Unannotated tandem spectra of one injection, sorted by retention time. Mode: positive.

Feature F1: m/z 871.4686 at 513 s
714.3947 4
740.3739 100
741.3774 40
871.4680 75

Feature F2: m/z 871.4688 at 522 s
714.3925 6
740.3741 100
741.3771 41
871.4681 78

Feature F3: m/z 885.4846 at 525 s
83.9321 2
437.1953 2
553.3005 3
728.4163 4
754.3895 100
755.3923 39
885.4832 90

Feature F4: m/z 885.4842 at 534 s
728.4113 2
754.3892 100
755.3924 39
885.4839 82

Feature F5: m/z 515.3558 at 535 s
93.0710 1
119.0858 1
149.1327 1
187.0574 3
351.2871 10
352.2901 2
369.2981 10
370.2992 2
411.3081 2
515.3558 100

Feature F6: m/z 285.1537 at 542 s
55.0553 7
57.0709 8
67.0552 7
80.9458 11
116.9665 100
117.9664 8
142.9818 10
156.9974 54
159.0131 10
197.0287 10

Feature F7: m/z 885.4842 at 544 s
723.9504 2
728.4112 5
754.3897 100
755.3922 40
885.4836 85

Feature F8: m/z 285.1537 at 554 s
58.0662 12
80.9458 14
93.9363 9
116.9665 100
117.9663 8
118.9801 10
142.9818 11
156.9973 59
159.0129 11
197.0287 10

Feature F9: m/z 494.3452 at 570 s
54.9270 5
55.0383 2
187.0577 12
330.2764 23
331.2789 4
348.2870 27
349.2918 6
390.2971 3
450.3195 2
494.3452 100

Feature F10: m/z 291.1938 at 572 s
57.0709 21
147.0439 11
191.1071 5
203.1067 12
217.1221 5
219.1375 7
233.1534 82
234.1573 15
249.1847 100
250.1881 20

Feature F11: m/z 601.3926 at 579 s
66.9294 1
66.9327 2
89.0605 3
187.0574 2
437.3247 4
438.3286 2
455.3348 5
456.3390 2
497.3479 1
601.3918 100

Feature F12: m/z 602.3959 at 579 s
66.9326 5
89.0604 2
126.8578 1
187.0583 5
437.3226 8
438.3268 3
455.3328 9
456.3390 5
497.3491 1
602.3962 100

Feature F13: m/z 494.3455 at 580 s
54.9270 5
90.9637 2
187.0572 8
330.2769 22
331.2803 4
348.2868 25
349.2908 6
390.2981 3
443.4538 1
494.3454 100

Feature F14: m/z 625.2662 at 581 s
466.2357 10
521.2553 17
522.2591 11
549.2493 24
550.2529 9
552.2752 25
553.2807 100
554.2842 32
566.2510 10
581.2741 11

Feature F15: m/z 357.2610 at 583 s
60.0454 15
67.0552 14
69.0708 17
71.0864 10
79.0551 11
81.0707 18
88.0765 14
93.0704 13
109.1013 10
357.2613 100

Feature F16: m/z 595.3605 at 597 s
245.0786 4
299.1978 29
300.2014 5
301.1408 100
301.1767 2
302.1442 17
317.2087 78
318.2115 16

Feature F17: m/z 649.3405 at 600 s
59.0502 1
89.0602 1
336.1338 1
355.1568 1
355.2167 1
371.1714 1
373.2259 3
487.2875 12
488.2906 2
649.3405 100

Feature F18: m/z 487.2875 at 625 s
57.0707 1
89.0607 1
112.9323 1
185.0421 3
338.1039 1
462.4205 1
487.2873 100

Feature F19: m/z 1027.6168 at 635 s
513.3036 48
514.3069 10
537.3036 100
538.3068 22

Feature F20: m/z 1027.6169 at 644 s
513.3037 58
514.3069 11
537.3036 100
538.3069 20

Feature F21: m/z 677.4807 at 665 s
57.0709 1
89.0602 2
133.0860 1
333.2774 1
515.3196 3
516.3204 1
677.4792 100

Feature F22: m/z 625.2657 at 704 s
521.2560 34
538.2578 100
539.2627 32
549.2510 26
553.2801 92
554.2844 32
565.2433 57
566.2497 39
581.2758 33
625.2676 45

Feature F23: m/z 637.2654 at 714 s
491.2430 4
501.2282 7
502.2307 3
550.2578 100
551.2607 38
563.2286 4
565.2816 3
577.2419 2
609.2693 2
637.2645 11

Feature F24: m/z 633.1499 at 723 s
57.0710 1
59.0501 2
89.0603 2
167.2180 1
252.7921 1
304.2625 2
308.2953 2
353.2664 11
555.2232 5
633.1497 100

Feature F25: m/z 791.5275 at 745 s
87.9414 1
87.9473 5
88.0588 2
495.2924 2
496.3021 1
497.3088 6
498.3130 1
535.2883 1
537.3047 1
791.5262 100

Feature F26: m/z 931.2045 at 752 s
127.1656 1
355.0693 1
357.0702 1
393.4284 1
589.4859 2
601.2460 2
632.0938 1
770.4449 1
916.2009 1
931.2047 100

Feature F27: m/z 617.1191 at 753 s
90.9650 2
95.0863 2
121.1016 2
194.1170 2
228.1632 2
333.2037 2
335.2194 4
579.9552 2
599.4554 2
617.1185 100

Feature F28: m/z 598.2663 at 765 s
299.0630 27
300.0626 18
301.0589 26
479.2425 25
552.2722 29
564.2599 100
565.2634 38
581.2650 30
582.2662 14
598.2664 81

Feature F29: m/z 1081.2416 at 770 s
120.0177 1
120.0273 2
120.1284 1
120.1383 5
270.3004 1
355.0719 1
505.2539 1
1081.2405 100

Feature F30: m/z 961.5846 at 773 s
106.9544 2
666.2579 1
681.3489 1
682.3419 1
683.3525 1
684.2676 1
961.5839 100

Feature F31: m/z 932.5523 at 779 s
313.2737 12
335.2582 9
573.4863 8
636.2452 100
637.2489 32
653.2550 9
654.2559 94
655.2589 30
914.5417 5
932.5471 40

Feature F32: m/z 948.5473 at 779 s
582.2358 9
583.2426 9
626.2610 6
652.2404 14
653.2514 6
670.2507 100
671.2567 37
930.5366 33
931.5411 20
948.5463 64

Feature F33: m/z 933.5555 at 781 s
313.2732 12
335.2563 6
636.2452 82
637.2485 60
638.2515 12
653.2520 6
654.2556 100
655.2591 69
656.2603 16
933.5533 49

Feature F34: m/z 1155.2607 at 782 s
355.0710 1
429.0922 1
579.2852 1
1139.2363 1
1140.2393 1
1155.2605 100

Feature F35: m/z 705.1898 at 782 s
278.2841 21
279.2873 18
510.4908 3
544.5090 4
545.5125 33
546.5215 18
563.5237 34
564.5312 27
565.5384 4
705.1889 100

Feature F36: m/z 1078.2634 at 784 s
119.9085 1
119.9184 4
799.3376 1
800.3357 1
1062.2507 1
1078.2634 100

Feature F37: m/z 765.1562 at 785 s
85.0172 5
90.9637 1
167.9234 1
352.3709 1
437.3760 1
458.2721 1
684.8456 1
706.1876 1
723.7748 1
765.1559 100

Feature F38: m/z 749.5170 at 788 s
55.0321 1
90.9651 1
311.2582 1
469.2758 1
493.2789 1
495.2925 18
496.2954 5
497.3077 2
498.3121 1
749.5160 100

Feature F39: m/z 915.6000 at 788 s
100.1125 2
261.2209 1
313.2725 2
335.2588 1
573.4920 1
638.2637 1
659.3640 2
660.3641 1
915.5992 100

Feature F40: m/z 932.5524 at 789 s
313.2747 3
396.4186 4
636.2446 37
637.2478 11
653.2494 7
654.2557 100
655.2587 32
932.5521 70

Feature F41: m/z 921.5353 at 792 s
555.2248 8
556.2294 9
599.2496 6
625.2286 15
642.2516 10
643.2396 100
644.2424 28
903.5269 24
904.5296 14
921.5351 41

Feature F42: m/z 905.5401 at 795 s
549.2110 5
566.2241 2
608.2498 4
609.2346 100
610.2374 29
626.2499 13
627.2453 89
628.2496 27
887.5327 3
905.5521 27

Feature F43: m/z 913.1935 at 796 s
355.0703 1
356.0721 2
357.0688 2
358.0683 1
361.0269 1
372.1033 1
633.2119 1
634.2175 2
635.2161 1
913.1923 100

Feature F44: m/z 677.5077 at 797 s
128.0319 3
435.2824 10
436.2871 2
572.4644 2
590.4754 11
591.4793 4
615.5096 1
659.4973 5
660.4920 2
677.5071 100

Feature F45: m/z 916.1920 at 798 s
100.1128 3
101.9100 2
313.2733 2
575.5026 1
637.2534 1
638.1752 5
639.1722 1
659.3644 2
660.3698 1
916.1932 100

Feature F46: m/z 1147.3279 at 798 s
299.0611 32
355.0697 92
356.0702 32
359.0283 16
371.1011 100
372.1017 33
429.0886 72
430.0893 29
445.1198 48
446.1204 20

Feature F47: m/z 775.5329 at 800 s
313.2717 1
356.0720 1
477.4073 1
495.2960 1
497.3087 12
498.3118 3
519.2919 4
520.2968 1
605.9895 1
775.5321 100

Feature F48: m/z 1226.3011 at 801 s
136.1335 1
136.1452 2
1210.2748 1
1211.2793 1
1226.3021 100

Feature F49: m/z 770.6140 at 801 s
233.2263 6
245.2265 7
262.2528 100
263.2568 15
280.2631 7
313.2734 9
328.3209 8
572.5406 27
573.5488 11
590.5507 11

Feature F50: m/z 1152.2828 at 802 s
127.9100 1
127.9207 2
128.0212 2
128.0319 5
128.1321 1
128.1429 4
1137.2581 1
1152.2832 100

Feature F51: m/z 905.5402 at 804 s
237.0791 6
493.3864 2
609.2338 25
610.2371 8
626.2516 10
627.2454 100
628.2490 29
888.5729 4
889.5847 3
905.5441 54

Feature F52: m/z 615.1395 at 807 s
81.0705 1
89.9796 1
95.0861 1
135.1165 1
245.1398 1
272.8751 1
288.0051 1
348.2509 1
357.0726 1
615.1396 100

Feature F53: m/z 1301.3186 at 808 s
1286.2863 1
1301.3182 100

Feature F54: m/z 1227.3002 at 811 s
136.2563 2
136.3557 2
136.3676 5
136.4784 3
1212.2845 1
1227.3004 100

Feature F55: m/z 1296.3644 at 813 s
299.0613 33
355.0699 85
356.0705 36
371.1011 100
372.1020 46
429.0887 60
430.0893 33
445.1200 53
446.1209 31
503.1073 23

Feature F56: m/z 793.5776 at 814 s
88.0657 1
497.3084 9
498.3130 2
537.3384 2
538.3431 1
617.5499 1
639.5341 1
793.5807 100

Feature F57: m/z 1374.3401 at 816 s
152.8161 3
779.5627 2
780.5673 2
1359.3221 1
1374.3406 100

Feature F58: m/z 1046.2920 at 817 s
116.1348 1
116.1438 2
507.2723 1
619.4731 1
1031.2745 1
1046.2919 100

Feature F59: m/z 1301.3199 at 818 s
1286.2996 1
1301.3197 100

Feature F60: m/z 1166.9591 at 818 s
266.2840 4
502.4980 7
503.5013 8
504.5137 100
505.5170 18
551.3286 3
607.3914 19
608.3947 5
663.4537 61
664.4570 18

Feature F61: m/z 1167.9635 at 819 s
266.2840 5
504.5137 100
505.5172 49
506.5205 5
551.3282 4
607.3914 17
608.3942 10
663.4537 52
664.4571 36
665.4597 6

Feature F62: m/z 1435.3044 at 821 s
1419.2705 1
1420.2764 1
1435.3049 100

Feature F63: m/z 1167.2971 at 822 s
266.2839 4
504.5138 100
505.5169 27
551.3286 3
607.3911 17
608.3943 5
663.4536 54
664.4568 22
1167.2972 19

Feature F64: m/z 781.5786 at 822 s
86.9535 2
262.2534 4
313.2739 1
497.3083 8
498.3135 3
524.3273 1
525.3406 7
526.3451 2
731.4688 1
781.5793 100

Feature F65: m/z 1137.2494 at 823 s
284.3021 1
529.2518 1
627.2780 1
685.4393 1
1122.2334 1
1137.2499 100

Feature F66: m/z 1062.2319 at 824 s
117.9150 2
118.0166 2
118.0260 5
118.1274 1
118.1370 5
1047.2067 1
1062.2323 100

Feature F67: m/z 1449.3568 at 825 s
160.9143 1
160.9295 2
161.0254 1
161.0406 5
161.1364 1
161.1515 2
1433.3308 1
1434.3342 1
1449.3566 100

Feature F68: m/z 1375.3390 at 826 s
152.8161 5
152.9271 2
1359.3180 1
1360.3174 1
1375.3394 100

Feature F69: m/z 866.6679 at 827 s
525.2139 7
526.2163 6
527.2125 2
543.2239 8
544.2272 8
545.2250 4
587.2130 16
588.2161 17
589.2142 9
866.6686 100

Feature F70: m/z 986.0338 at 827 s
480.5138 100
481.5170 31
482.5208 3
504.5135 8
505.5169 10
506.5295 99
507.5331 26

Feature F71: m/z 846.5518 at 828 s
550.2448 21
551.2295 100
552.2318 26
568.2554 32
569.2577 9
665.6274 22
666.6303 9
828.5424 7
829.5375 6
846.5518 53

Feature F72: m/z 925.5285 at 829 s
560.2268 67
561.2291 22
587.2138 35
588.2159 29
602.2377 32
603.2433 33
629.2224 24
646.2273 83
647.2308 100
648.2303 37

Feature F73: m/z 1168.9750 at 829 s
504.5130 3
505.5166 3
506.5294 100
507.5327 20
551.3273 4
607.3912 19
608.3946 5
663.4534 64
664.4567 19

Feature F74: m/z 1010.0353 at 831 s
266.2839 10
504.5137 100
505.5171 26
506.5296 97
507.5331 23
529.5167 3

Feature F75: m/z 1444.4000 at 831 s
355.0695 72
371.1009 100
372.1015 39
429.0884 65
430.0890 32
445.1196 61
446.1202 31
503.1070 29
938.5388 65
939.5402 69

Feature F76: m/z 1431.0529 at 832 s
102.9467 6
646.2273 5
647.2328 11
648.2340 6
881.5417 8
882.5443 7
924.5242 15
925.5292 100
926.5321 93
927.5327 23

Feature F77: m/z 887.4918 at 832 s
590.2396 9
591.2597 36
592.2634 9
608.2632 13
609.1936 100
609.2720 24
610.1965 36
610.2747 9
627.2036 4
887.4999 25

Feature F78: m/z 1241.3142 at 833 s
137.9128 2
137.9247 5
138.0237 1
138.0358 2
1226.2968 1
1241.3158 100

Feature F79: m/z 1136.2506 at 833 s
126.1289 1
126.1394 2
284.0515 1
1121.2223 1
1136.2511 100

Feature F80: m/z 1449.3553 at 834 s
160.9144 1
160.9296 2
161.0255 1
161.0407 5
161.1366 1
161.1516 2
1433.3311 1
1434.3311 1
1449.3566 100

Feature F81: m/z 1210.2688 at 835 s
555.2660 1
1195.2573 1
1210.2704 100

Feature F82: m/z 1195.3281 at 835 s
132.9146 1
132.9260 2
690.5994 2
1180.3040 1
1195.3337 100

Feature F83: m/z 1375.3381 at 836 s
152.8161 5
152.9270 2
587.2140 3
588.2155 1
589.2151 3
590.2173 2
868.5134 1
869.5186 1
1360.3218 1
1375.3385 100

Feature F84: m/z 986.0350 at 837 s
480.5137 93
481.5168 22
506.5297 100
507.5331 25

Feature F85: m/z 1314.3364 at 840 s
145.9141 1
145.9272 2
146.0254 2
146.0384 5
146.1363 1
146.1494 3
809.6123 1
1299.3175 1
1300.2957 1
1314.3365 100

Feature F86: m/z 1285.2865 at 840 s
142.9091 1
142.9217 2
779.5578 1
1270.2545 1
1285.2891 100

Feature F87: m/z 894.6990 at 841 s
616.2039 13
617.2063 6
894.6998 100

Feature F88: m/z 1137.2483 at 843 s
627.2745 1
1122.2314 1
1137.2520 100

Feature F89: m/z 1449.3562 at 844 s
160.9296 2
161.0254 1
161.0406 5
161.1516 2
939.5523 1
940.5479 1
941.5471 1
1433.3290 1
1434.3341 1
1449.3563 100

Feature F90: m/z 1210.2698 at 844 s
704.6165 2
705.6250 1
1195.2415 1
1210.2703 100

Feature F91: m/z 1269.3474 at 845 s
140.9160 1
140.9285 2
141.0270 2
141.0395 5
141.1380 1
141.1505 2
1253.3165 1
1254.3303 1
1269.3508 100

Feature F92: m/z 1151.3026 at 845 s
127.9121 1
127.9230 5
128.0235 1
128.0343 2
287.8155 1
643.5298 1
1135.2854 1
1136.2726 1
1151.3016 100

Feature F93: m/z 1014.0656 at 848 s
506.5299 100
507.5333 49
508.5448 83
509.5485 18

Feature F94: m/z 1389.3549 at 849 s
704.6163 2
705.6198 2
706.6312 4
707.6357 1
1373.3282 1
1374.3295 1
1389.3547 100

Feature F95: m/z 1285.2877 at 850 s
142.9090 1
142.9218 2
1269.2688 1
1270.2640 1
1285.2886 100

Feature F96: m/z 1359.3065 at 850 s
150.9107 1
150.9243 2
151.0216 2
151.0353 4
151.1463 2
849.5197 1
850.5171 2
851.5182 2
853.5127 1
1359.3086 100

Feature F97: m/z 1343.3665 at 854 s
149.1390 1
149.1526 2
1327.3365 1
1328.3364 1
1343.3684 100

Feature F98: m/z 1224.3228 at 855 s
135.9135 1
135.9253 2
136.0247 2
136.0365 5
136.1356 1
136.1475 3
1209.3003 1
1224.3228 100

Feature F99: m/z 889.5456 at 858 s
98.9541 8
355.0683 5
359.0271 5
567.2560 6
579.2234 16
593.2390 19
594.2424 5
610.2788 26
611.2877 100
612.2914 28

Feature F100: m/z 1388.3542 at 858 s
154.1370 1
154.1513 2
1372.3165 1
1373.3275 1
1388.3572 100

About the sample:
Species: Desmonostoc muscorum
Mass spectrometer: Q Exactive Focus
Preparation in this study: SPE fractionation with n-hexane, ethyl acetate and methanol; analysed on a Q Exactive Focus.
Study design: Solid-phase extraction fractions of increasing polarity (n-hexane, ethyl acetate, methanol) from the cyanobacterium Desmonostoc muscorum LEGE 12446 were analysed by LC-MS/MS for natural products.
Method: Q Exactive Focus
Material: cyanobacterial biomass extract
Strain: LEGE 12446
Study: Desmonostoc muscorum LEGE 12446
Keywords: Cyanobacteria, Natural Products
